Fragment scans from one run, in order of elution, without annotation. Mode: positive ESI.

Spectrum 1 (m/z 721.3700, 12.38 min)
mz,intensity
721.3788,100
666.7582,2
641.3520,2
594.3035,2
571.9330,3
550.0790,4
486.1372,2
456.8166,3
383.2025,2
210.1482,2

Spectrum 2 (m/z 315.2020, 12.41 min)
mz,intensity
315.2043,100
299.0915,22
287.1681,23
272.0722,31
259.1847,50
259.1729,34
259.1598,47
195.0729,22
171.0761,35
80.9534,20

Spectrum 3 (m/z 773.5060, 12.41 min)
mz,intensity
773.4952,100
756.4963,9
491.3460,30
429.0735,9
396.0727,8
372.2727,17
352.1759,8
343.0785,9
311.1235,8
247.0492,8

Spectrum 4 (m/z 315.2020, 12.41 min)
mz,intensity
300.1949,51
287.1261,31
260.1704,41
259.1715,100
259.1451,37
255.1048,31
248.1492,36
243.1495,68
201.1762,54
93.0726,54

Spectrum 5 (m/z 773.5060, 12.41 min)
mz,intensity
773.5062,100
714.1647,6
713.3995,10
517.3293,6
364.8032,9
349.2961,9
340.1731,10
262.2638,7
245.0846,7
161.1246,6

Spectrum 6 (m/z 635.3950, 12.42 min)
mz,intensity
618.2375,81
517.3269,68
503.8326,71
422.0261,71
382.2993,74
375.1591,94
329.2416,97
271.0699,100
189.0843,77
119.0135,65

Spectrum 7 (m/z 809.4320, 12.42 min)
mz,intensity
809.4347,100
763.4552,5
695.4555,5
628.4539,12
621.3013,4
621.0530,4
583.2919,4
441.3253,4
409.2379,4
353.3072,3

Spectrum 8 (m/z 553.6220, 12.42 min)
mz,intensity
553.6142,100
537.2983,41
471.9975,43
382.3651,39
377.2959,50
344.9095,93
298.0330,50
213.0632,62
128.9554,39
94.0384,43

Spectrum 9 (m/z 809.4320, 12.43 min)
mz,intensity
809.4299,100
793.2446,4
792.4681,5
749.5041,4
644.3856,4
640.9696,4
521.3619,6
381.9411,4
117.0912,4
109.0301,10

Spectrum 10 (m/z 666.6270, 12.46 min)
mz,intensity
638.2970,8
613.2398,12
584.9634,8
556.1030,11
521.3276,8
389.0740,7
311.2916,100
210.1212,9
133.1070,12
93.0723,7

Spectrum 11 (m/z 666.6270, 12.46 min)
mz,intensity
625.3049,18
621.2842,19
595.4949,9
579.3454,9
312.2882,23
311.3055,100
311.2904,68
300.1527,11
283.2601,21
199.1171,12

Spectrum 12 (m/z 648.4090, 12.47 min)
mz,intensity
566.9777,27
535.3452,100
467.1948,52
457.3291,26
456.1927,25
445.2428,35
313.0297,40
223.0395,26
204.9088,27
143.1038,24

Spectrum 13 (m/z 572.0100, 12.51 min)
mz,intensity
531.3108,31
463.3450,27
461.5280,30
415.2527,100
415.0385,27
413.3309,48
361.0957,52
226.9473,32
221.1183,26
101.0690,92

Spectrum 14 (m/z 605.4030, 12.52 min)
mz,intensity
473.1484,51
414.2358,61
305.2256,100
293.1018,51
265.1424,54
245.0748,49
203.0395,49
127.1138,78
117.0180,61
110.9974,49

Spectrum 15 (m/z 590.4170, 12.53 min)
mz,intensity
511.3160,52
419.2868,44
419.2213,87
403.0050,100
394.3257,48
371.9580,83
345.7469,56
334.2313,50
279.1786,43
278.1646,69

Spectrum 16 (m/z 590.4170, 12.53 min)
mz,intensity
549.3742,66
549.3173,82
448.2714,92
414.2314,82
391.2646,70
334.2079,74
282.2290,52
278.1710,78
233.1792,60
115.0733,100

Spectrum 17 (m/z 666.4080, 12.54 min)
mz,intensity
626.4359,100
585.8573,72
584.9732,74
546.4584,77
380.1429,62
365.1218,62
311.2986,81
309.2831,60
277.1778,87
220.1450,60

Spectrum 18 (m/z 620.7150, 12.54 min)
mz,intensity
611.5197,38
592.1704,57
581.3712,35
576.3779,55
547.3480,100
441.3433,41
424.7151,38
419.2201,50
374.2012,31
352.3339,43

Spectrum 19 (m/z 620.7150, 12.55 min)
mz,intensity
572.4277,74
548.3765,97
526.2863,77
492.3246,66
453.2172,60
393.7295,57
347.2046,83
310.2257,100
290.1564,57
271.0952,69

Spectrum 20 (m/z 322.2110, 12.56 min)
mz,intensity
306.2205,86
292.1723,71
281.2488,77
265.0138,63
251.1289,63
211.1482,77
210.0898,66
197.1290,60
192.1090,63
171.1168,100

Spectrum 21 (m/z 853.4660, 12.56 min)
mz,intensity
853.4606,100
837.5046,6
768.3450,4
663.0924,4
648.3740,5
521.1870,8
516.3001,8
480.8521,5
454.2941,17
244.1650,5

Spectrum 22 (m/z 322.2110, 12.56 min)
mz,intensity
280.1237,97
280.1101,56
265.1580,54
265.0390,50
264.1731,67
211.1562,100
169.1044,76
135.0806,73
119.0906,56
108.0545,63

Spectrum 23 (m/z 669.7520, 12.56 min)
mz,intensity
669.7539,100
641.9443,28
585.2197,10
572.5463,12
571.4695,18
450.9444,10
431.2346,9
322.2535,13
253.0982,14
201.8866,10

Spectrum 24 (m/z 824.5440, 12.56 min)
mz,intensity
824.5363,100
816.7516,17
784.0803,12
765.9990,13
543.4360,16
524.4995,13
435.2993,22
419.0403,14
340.1891,11
292.1960,13

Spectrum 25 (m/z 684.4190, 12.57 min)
mz,intensity
641.9424,100
532.9026,60
504.1491,66
489.0643,79
444.7238,89
416.2255,100
391.0094,70
343.2230,55
199.1671,64
89.0606,55

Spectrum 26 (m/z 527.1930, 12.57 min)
mz,intensity
509.3411,29
487.2637,34
486.9915,100
457.1041,29
444.9544,39
335.0420,29
271.2749,43
177.0549,35
133.0934,79
89.0610,27

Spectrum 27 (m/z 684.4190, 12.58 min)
mz,intensity
643.4647,80
511.4038,41
480.0800,41
299.3102,100
283.1355,59
268.9662,51
241.1450,78
226.9672,68
209.0176,36
176.0341,47

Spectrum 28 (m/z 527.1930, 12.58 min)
mz,intensity
510.4794,100
499.2616,45
486.3289,49
445.3202,49
401.2469,53
345.0882,49
344.2480,60
284.2950,53
276.1056,64
133.0830,76

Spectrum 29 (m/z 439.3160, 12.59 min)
mz,intensity
399.2691,91
399.2114,96
398.3158,100
323.1553,44
203.0679,51
199.1190,53
183.1361,53
178.9877,51
172.0284,82
161.0151,44

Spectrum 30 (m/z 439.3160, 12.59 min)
mz,intensity
404.3136,71
399.2997,44
399.2817,100
399.2270,97
357.1415,33
274.1372,44
256.2186,55
246.1180,42
242.1452,38
199.1430,35

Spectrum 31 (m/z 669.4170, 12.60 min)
mz,intensity
669.4261,100
603.1144,5
572.2344,6
555.3491,5
427.3452,6
404.2026,7
301.0834,5
284.8936,5
249.1488,6
95.0902,12

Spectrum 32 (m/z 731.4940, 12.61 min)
mz,intensity
685.1288,78
670.0978,89
626.9971,100
544.3762,89
491.3282,73
456.3631,70
414.3428,89
336.7621,100
325.2136,73
200.1501,100

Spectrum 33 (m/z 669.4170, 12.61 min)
mz,intensity
641.4360,34
549.6196,69
502.2748,47
495.1525,100
417.2072,47
390.1411,34
312.3014,55
259.0644,42
171.1765,31
111.1197,44

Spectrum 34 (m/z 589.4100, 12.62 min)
mz,intensity
549.3275,100
531.9623,39
445.3770,59
420.9445,39
419.3721,61
329.1463,53
327.1597,41
285.1630,41
277.0986,61
108.0869,39

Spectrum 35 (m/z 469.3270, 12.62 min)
mz,intensity
427.3206,74
426.3695,78
293.0574,78
257.0822,74
243.1755,89
133.9986,89
125.0533,89
111.0469,78
90.0635,82
67.0580,100

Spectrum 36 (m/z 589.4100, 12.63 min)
mz,intensity
581.0629,30
572.3588,27
401.2671,21
399.2546,20
322.2856,23
313.0482,24
309.9157,31
246.1267,47
235.1365,22
155.1199,100

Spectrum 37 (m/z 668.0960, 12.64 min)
mz,intensity
651.5246,51
638.4338,51
549.2911,71
501.1407,53
480.8246,62
371.0232,100
356.1615,53
283.2636,84
227.1185,47
129.0423,80

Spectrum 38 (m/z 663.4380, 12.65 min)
mz,intensity
663.4440,100
651.7245,3
623.3354,3
579.3817,4
551.3470,6
517.0506,3
362.0838,4
287.1586,4
283.8232,4
137.1327,3

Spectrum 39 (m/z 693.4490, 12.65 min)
mz,intensity
693.4568,100
675.5368,7
644.4084,8
635.1389,7
632.5136,8
544.4029,8
515.2833,7
450.3160,6
337.3363,6
236.1671,7

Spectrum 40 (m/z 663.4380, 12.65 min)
mz,intensity
663.4415,100
640.3748,7
627.3650,7
607.4119,6
605.4581,5
551.3508,13
367.2288,6
343.2709,7
309.2831,8
277.1915,5

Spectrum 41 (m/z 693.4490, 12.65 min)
mz,intensity
663.9363,35
663.3318,34
634.1571,29
596.5054,48
533.3948,100
533.3804,29
526.9757,30
446.3954,95
420.2487,29
299.2690,27

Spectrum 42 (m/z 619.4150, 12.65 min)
mz,intensity
619.4166,100
574.2631,29
437.2425,15
419.7893,13
413.2190,23
346.2798,13
333.8978,15
256.1421,12
135.1110,19
108.0792,12

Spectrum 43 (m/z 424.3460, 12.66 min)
mz,intensity
406.4038,37
378.2849,19
307.0933,15
210.1484,100
184.9751,14
181.1336,15
142.0919,15
128.0708,56
111.0494,25
100.0769,19

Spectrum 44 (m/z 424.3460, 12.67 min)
mz,intensity
408.2686,32
383.1949,37
281.0719,30
210.1533,100
200.1933,35
158.0993,32
157.1089,41
128.0755,97
128.0633,35
111.0424,76

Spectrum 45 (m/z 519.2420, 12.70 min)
mz,intensity
479.3492,100
460.3013,40
387.2646,66
365.1942,38
363.8744,40
362.1930,38
343.3178,86
304.1734,49
211.0349,46
189.0578,51

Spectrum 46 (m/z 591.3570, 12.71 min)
mz,intensity
591.3517,100
581.0784,26
555.1887,26
471.0940,37
461.2866,26
290.8482,27
265.0896,24
222.1182,27
181.9892,30
166.1242,41

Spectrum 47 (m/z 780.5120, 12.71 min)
mz,intensity
780.5172,100
762.5868,15
740.4114,13
737.3721,15
717.3281,17
698.9777,61
649.0613,18
588.4275,11
357.0586,13
305.2097,11

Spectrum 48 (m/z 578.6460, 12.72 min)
mz,intensity
520.2768,45
452.2312,100
447.3553,82
415.1906,53
355.0810,43
301.0825,78
258.8201,57
235.1635,65
223.0879,78
169.0909,57

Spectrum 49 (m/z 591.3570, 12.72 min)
mz,intensity
591.3639,100
510.9666,9
503.1204,6
501.2923,9
379.2142,6
336.1946,20
275.1603,6
148.0781,9
129.0607,7
117.0936,7

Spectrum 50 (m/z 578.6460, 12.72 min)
mz,intensity
560.4634,35
538.3210,36
466.2513,100
398.9504,39
366.3392,30
295.1586,33
261.2583,36
233.0841,50
197.0841,33
107.0804,30

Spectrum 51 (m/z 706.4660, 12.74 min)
mz,intensity
706.4600,100
640.2695,13
621.3087,19
587.4374,26
562.0263,17
449.2747,16
423.1961,17
249.1242,16
217.0163,18
123.1202,13

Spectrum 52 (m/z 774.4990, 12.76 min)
mz,intensity
774.4992,100
752.8151,6
742.7550,4
729.4069,3
692.9206,4
687.4202,8
665.1621,3
646.6643,5
556.2194,4
467.2119,3

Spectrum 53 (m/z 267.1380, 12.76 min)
mz,intensity
263.0869,6
227.1633,6
223.9758,12
183.0811,6
137.0632,23
109.1019,7
98.9835,100
91.0558,13
79.0603,9
68.0569,7

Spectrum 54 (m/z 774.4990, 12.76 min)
mz,intensity
774.5041,100
705.4317,3
649.8423,4
522.3312,3
495.0912,3
457.4676,3
415.2623,5
414.2935,11
395.2987,6
284.1604,3

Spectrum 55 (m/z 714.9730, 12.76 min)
mz,intensity
714.9784,100
679.5322,16
605.2767,7
601.0636,8
575.5047,12
453.8624,8
444.2015,8
429.2585,8
351.7305,7
290.1121,11

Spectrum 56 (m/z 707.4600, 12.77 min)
mz,intensity
707.4704,100
670.9470,11
661.3885,8
607.3728,7
594.1996,8
515.2631,13
337.1573,8
311.3022,8
283.0338,9
211.1584,11

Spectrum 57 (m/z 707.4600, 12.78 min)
mz,intensity
600.1505,100
590.1179,76
583.0024,59
533.3805,94
519.3734,65
431.1772,74
331.1334,71
327.9188,59
300.9432,59
189.0478,62

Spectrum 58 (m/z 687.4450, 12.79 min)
mz,intensity
687.4536,100
677.2519,3
623.5170,4
569.1478,6
475.0503,3
449.2883,4
447.2237,3
415.4500,4
143.1088,3
131.0726,3

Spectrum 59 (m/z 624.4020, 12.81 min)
mz,intensity
607.4876,90
605.0858,72
601.0631,100
553.3785,90
552.3899,97
503.2977,97
313.2664,69
283.2736,97
132.9829,66
59.0478,72

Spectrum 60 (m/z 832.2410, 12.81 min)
mz,intensity
832.2502,53
746.9621,57
503.1141,75
489.0455,24
478.4977,21
356.0651,21
355.0669,100
281.0571,89
281.0455,27
221.0813,41

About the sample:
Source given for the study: cover crops
Preparation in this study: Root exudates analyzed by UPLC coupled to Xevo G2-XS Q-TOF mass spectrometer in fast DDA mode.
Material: root exudate
Study: CoverCrop RootExudates LCMS/MS DDA
